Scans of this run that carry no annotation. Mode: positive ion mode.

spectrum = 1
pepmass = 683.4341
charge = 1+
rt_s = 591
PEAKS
683.4306=100
683.5765=3

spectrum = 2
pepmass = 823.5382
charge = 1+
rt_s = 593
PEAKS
76.8894=8
99.9455=9
123.0453=10
129.0084=11
153.9527=9
172.8492=8
185.9038=10
481.2089=10
530.5807=8
533.4565=10
566.6519=9
791.6375=10
817.8991=9
823.5341=100

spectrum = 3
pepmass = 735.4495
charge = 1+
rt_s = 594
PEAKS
735.4471=100
735.5633=3
735.6099=3

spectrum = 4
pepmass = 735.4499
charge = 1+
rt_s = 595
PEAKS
735.4467=100

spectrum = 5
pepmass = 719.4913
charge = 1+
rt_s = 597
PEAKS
719.4887=100

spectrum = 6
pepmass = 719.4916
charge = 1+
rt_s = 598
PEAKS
719.4884=100

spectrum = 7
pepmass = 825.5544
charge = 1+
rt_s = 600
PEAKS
825.5512=100
825.6881=3
825.7446=3

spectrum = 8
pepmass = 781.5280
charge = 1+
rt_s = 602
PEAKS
781.5247=100

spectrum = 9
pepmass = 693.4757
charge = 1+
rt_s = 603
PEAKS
693.4727=100

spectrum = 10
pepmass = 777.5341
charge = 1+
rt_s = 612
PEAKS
391.1548=2
777.5298=100

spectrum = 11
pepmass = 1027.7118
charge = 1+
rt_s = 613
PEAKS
1027.7074=100
1027.8909=4
1027.9761=3

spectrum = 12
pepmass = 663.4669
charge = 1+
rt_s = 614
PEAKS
662.4255=4
663.4624=100

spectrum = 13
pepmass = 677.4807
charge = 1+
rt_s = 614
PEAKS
677.4789=100

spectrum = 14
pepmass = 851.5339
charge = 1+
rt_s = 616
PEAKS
851.5299=100
851.6696=3
851.7322=3

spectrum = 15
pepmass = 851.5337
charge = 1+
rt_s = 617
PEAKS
851.5297=100
851.6696=4
851.7319=3

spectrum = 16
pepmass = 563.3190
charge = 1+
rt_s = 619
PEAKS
331.1497=1
345.1657=1
359.1830=1
563.3171=100

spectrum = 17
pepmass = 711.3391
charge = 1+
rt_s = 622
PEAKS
638.3042=1
711.3360=100

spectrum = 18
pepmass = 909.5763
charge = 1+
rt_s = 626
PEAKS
909.5722=100
909.7250=4
909.7975=3

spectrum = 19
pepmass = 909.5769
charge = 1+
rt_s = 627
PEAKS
909.5721=100
909.7235=5
909.7964=4

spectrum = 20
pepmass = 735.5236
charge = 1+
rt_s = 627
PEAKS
735.5201=100

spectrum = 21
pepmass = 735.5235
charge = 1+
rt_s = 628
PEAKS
735.5195=100

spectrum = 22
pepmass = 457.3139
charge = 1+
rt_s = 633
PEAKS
457.2995=100
457.3380=22
457.4005=7
457.4268=7
457.4618=3

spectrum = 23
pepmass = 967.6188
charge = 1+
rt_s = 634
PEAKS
967.6133=100
967.7828=5
967.8586=4

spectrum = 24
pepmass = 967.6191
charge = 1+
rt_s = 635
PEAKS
967.6136=100
967.7847=3
967.8584=3

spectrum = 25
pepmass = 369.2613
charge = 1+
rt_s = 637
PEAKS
368.4241=40
369.2581=100
369.2951=25
369.4265=13

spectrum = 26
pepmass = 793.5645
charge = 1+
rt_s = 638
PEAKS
793.5619=100
793.7448=3

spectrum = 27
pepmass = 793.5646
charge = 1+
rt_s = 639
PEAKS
793.5617=100

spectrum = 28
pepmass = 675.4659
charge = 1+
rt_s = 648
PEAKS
675.4633=100
675.6063=3

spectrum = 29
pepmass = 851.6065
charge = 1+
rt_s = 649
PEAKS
851.6033=100
851.7444=3
851.8070=3

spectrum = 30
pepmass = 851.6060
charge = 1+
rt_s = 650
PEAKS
851.6029=100
851.7405=5
851.8068=4

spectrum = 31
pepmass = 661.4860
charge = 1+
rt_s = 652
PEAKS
661.4834=100
661.6226=3

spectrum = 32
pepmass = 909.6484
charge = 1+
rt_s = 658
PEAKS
909.6443=100
909.7966=3
909.8696=3

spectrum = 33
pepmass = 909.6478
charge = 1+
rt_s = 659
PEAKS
909.6429=100
909.7949=5
909.8679=4

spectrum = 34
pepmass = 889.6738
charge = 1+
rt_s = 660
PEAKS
62.0238=37
87.0432=68
89.0591=73
95.0847=34
107.0845=50
117.0538=62
131.0689=49
145.0850=100
145.1004=36
194.1164=38
251.9500=32
266.3049=34
611.5362=32
661.0880=33

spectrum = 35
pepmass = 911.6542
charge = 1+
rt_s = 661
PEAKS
534.7716=1
911.6508=100

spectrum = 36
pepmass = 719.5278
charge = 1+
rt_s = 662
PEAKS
719.5249=100

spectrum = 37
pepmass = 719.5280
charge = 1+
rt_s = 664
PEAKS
719.5248=100

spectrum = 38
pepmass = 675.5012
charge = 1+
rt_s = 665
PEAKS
675.4990=100
675.6430=3

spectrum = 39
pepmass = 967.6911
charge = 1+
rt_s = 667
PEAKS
967.6853=100
967.9312=3

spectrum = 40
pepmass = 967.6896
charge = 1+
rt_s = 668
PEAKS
967.6862=100
967.8575=4
967.9319=4

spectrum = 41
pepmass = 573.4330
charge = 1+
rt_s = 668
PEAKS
573.4328=100

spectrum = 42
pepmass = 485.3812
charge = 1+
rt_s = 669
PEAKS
485.3799=100

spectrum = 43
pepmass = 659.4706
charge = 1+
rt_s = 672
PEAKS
659.4682=100

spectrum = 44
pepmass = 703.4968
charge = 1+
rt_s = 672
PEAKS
703.4937=100

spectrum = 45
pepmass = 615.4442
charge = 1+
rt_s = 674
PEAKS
615.4418=100

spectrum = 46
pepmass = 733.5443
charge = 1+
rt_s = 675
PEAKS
733.5405=100

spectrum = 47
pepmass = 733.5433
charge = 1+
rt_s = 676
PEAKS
733.5408=100
733.7026=3

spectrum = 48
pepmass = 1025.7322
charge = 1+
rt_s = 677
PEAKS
1025.7275=100
1025.9062=5
1025.9952=4

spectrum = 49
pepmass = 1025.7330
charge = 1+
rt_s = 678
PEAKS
1025.7279=100
1025.9121=4
1025.9957=4

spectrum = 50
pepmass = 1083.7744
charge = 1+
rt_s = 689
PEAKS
1083.7690=100
1083.9689=4
1084.0573=3

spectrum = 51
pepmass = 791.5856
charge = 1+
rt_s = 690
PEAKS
218.2438=1
291.1749=1
591.2501=1
661.4551=1
791.5821=100

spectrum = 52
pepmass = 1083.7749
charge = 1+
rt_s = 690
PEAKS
1083.7697=100
1083.9696=4
1084.0585=3

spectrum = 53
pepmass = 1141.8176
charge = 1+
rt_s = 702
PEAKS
65.9990=1
70.9136=1
141.9391=1
200.1133=1
260.1992=1
288.7686=1
372.7031=1
775.7319=1
816.3536=1
868.5255=1
910.4256=1
1021.5551=1
1108.4094=1
1141.8098=100

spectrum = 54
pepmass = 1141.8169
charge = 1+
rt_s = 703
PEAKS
109.0713=1
199.0881=1
307.3317=1
368.3173=1
385.2122=1
389.0812=1
443.3771=1
565.9095=1
1100.5240=1
1141.8108=100

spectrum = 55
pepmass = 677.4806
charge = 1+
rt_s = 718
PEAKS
677.4779=100
677.5773=3
677.6211=3

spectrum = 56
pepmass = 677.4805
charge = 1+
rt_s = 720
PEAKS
677.4781=100
677.6216=3

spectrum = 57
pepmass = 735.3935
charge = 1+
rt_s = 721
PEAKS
500.3969=1
615.4409=2
616.4429=2
617.4504=1
735.3907=100

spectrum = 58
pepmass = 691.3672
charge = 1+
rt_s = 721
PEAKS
82.8764=22
153.8042=20
285.7211=29
309.2779=46
350.2441=23
395.0840=22
549.9569=22
571.4166=100
572.4138=63
642.4186=21

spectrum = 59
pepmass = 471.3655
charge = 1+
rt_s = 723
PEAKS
471.3641=100

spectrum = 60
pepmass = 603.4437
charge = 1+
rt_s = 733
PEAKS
95.0853=1
483.3621=1
603.4424=100

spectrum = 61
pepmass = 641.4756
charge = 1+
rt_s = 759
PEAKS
255.2313=3
283.2623=33
284.2657=29
285.2689=3
311.2939=2
312.2968=3
383.2756=8
385.2913=56
386.2943=9
641.4739=100

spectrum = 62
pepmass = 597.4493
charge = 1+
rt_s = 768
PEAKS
339.2495=8
340.2535=2
341.2651=32
342.2685=6
597.4470=100

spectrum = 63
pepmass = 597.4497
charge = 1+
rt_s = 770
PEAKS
339.2493=8
341.2650=36
342.2683=6
597.4471=100

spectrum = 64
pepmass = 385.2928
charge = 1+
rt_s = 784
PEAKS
97.0643=4
109.0643=4
367.3350=2
385.2916=100

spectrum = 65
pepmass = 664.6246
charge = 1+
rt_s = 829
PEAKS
309.2777=93
310.2809=11
311.2933=100
312.2966=12

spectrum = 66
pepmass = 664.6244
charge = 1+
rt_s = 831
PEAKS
309.2778=92
310.2811=27
311.2933=100
312.2966=30

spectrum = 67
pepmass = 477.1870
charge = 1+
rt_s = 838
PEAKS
395.1303=5
411.1280=13
413.1422=6
431.1537=38
449.1643=100
454.1693=23
472.1801=22
477.1832=4

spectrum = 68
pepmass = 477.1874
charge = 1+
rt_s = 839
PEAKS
395.1272=5
411.1273=13
413.1431=6
431.1528=33
449.1635=100
454.1689=24
472.1796=22

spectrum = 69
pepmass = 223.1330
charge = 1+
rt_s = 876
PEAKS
117.0540=96
131.0850=30
145.1007=49
149.0594=29
149.0954=87
149.1318=28
163.0749=51
163.1111=97
163.1474=29
177.1264=28
181.0858=32
191.1055=100
205.1211=55
205.1578=28

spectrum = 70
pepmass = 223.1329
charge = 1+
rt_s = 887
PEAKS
117.0540=98
135.0800=24
145.1005=42
149.0596=24
149.0955=81
149.1319=26
163.0746=64
163.1111=87
163.1472=30
177.1266=29
181.0853=27
191.1058=100
205.1217=51
205.1577=27

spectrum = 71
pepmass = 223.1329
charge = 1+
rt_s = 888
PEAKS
117.0542=94
131.0850=32
135.0800=26
145.1008=44
149.0599=27
149.0956=85
163.0750=55
163.1113=81
163.1477=34
177.1269=30
181.0853=27
191.1060=100
205.1216=61
205.1581=33

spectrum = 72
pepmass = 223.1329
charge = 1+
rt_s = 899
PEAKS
117.0540=100
121.1006=26
131.0850=24
135.0796=24
145.1006=48
149.0955=81
163.0748=58
163.1111=94
163.1476=33
177.1266=29
181.0855=26
191.1058=95
205.1215=56
205.1580=26

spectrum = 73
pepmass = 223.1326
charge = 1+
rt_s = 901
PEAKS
117.0540=18
121.1007=8
135.0801=10
145.1008=12
149.0957=24
149.1319=8
163.0751=18
163.1112=28
163.1476=11
177.1268=9
191.1059=30
205.1216=17
205.1582=10
223.1291=100

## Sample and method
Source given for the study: environmental samples
MS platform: LTQ Orbitrap Elite
Material: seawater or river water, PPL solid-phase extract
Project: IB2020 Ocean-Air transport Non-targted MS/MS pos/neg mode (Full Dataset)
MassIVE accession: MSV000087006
